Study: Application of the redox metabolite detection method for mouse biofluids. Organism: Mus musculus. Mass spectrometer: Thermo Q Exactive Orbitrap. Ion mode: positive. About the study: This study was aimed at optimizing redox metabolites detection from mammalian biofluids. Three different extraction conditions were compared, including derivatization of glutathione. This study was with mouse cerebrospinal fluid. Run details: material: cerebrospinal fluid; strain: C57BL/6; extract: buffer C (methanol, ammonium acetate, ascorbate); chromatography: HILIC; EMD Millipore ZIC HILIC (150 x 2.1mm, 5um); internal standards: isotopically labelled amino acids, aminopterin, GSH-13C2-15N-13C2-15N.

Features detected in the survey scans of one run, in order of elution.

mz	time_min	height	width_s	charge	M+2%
146.154	0.12	3.2e4	11	-	-
907.847	0.14	3.9e4	50	-	-
118.086	0.14	2.8e4	17	-	-
384.310	0.19	2.5e4	9	-	-
846.750	0.22	3.1e4	6	-	-
223.063	0.22	2.7e4	18	-	-
238.099	0.27	3.7e4	24	-	-
244.190	0.27	2.9e4	9	-	-
880.824	0.27	2.8e4	6	-	-
215.164	0.27	2.3e4	14	-	-
237.169	0.29	4.1e4	122	-	-
934.872	0.29	3.5e4	11	-	-
189.148	0.29	2.8e4	33	-	-
136.112	0.29	2.8e4	15	-	-
247.226	0.29	2.4e4	9	-	-
793.709	0.29	2.3e4	12	-	-
741.678	0.29	2.1e4	9	-	-
444.308	0.32	3.0e4	14	-	-
322.909	0.32	2.6e4	15	-	-
122.060	0.34	3.2e4	84	-	-
296.243	0.34	3.1e4	32	-	-
168.138	0.34	2.9e4	15	-	-
180.110	0.34	2.8e4	9	-	-
217.107	0.34	2.7e4	18	-	-
510.311	0.37	4.3e4	23	-	-
285.200	0.37	3.0e4	14	-	-
126.128	0.37	2.9e4	23	-	-
389.397	0.37	2.8e4	15	-	-
125.096	0.39	3.1e4	21	-	-
139.075	0.39	2.9e4	48	-	-
197.154	0.42	3.1e4	29	-	-
445.332	0.42	2.7e4	15	-	-
112.076	0.42	2.5e4	14	-	-
173.119	0.42	2.4e4	8	-	-
256.175	0.42	2.0e4	12	-	-
362.369	0.47	3.5e4	12	-	-
629.553	0.47	2.9e4	59	-	-
428.337	0.47	2.8e4	21	-	-
275.258	0.47	2.6e4	18	-	-
686.200	0.47	2.3e4	15	-	-
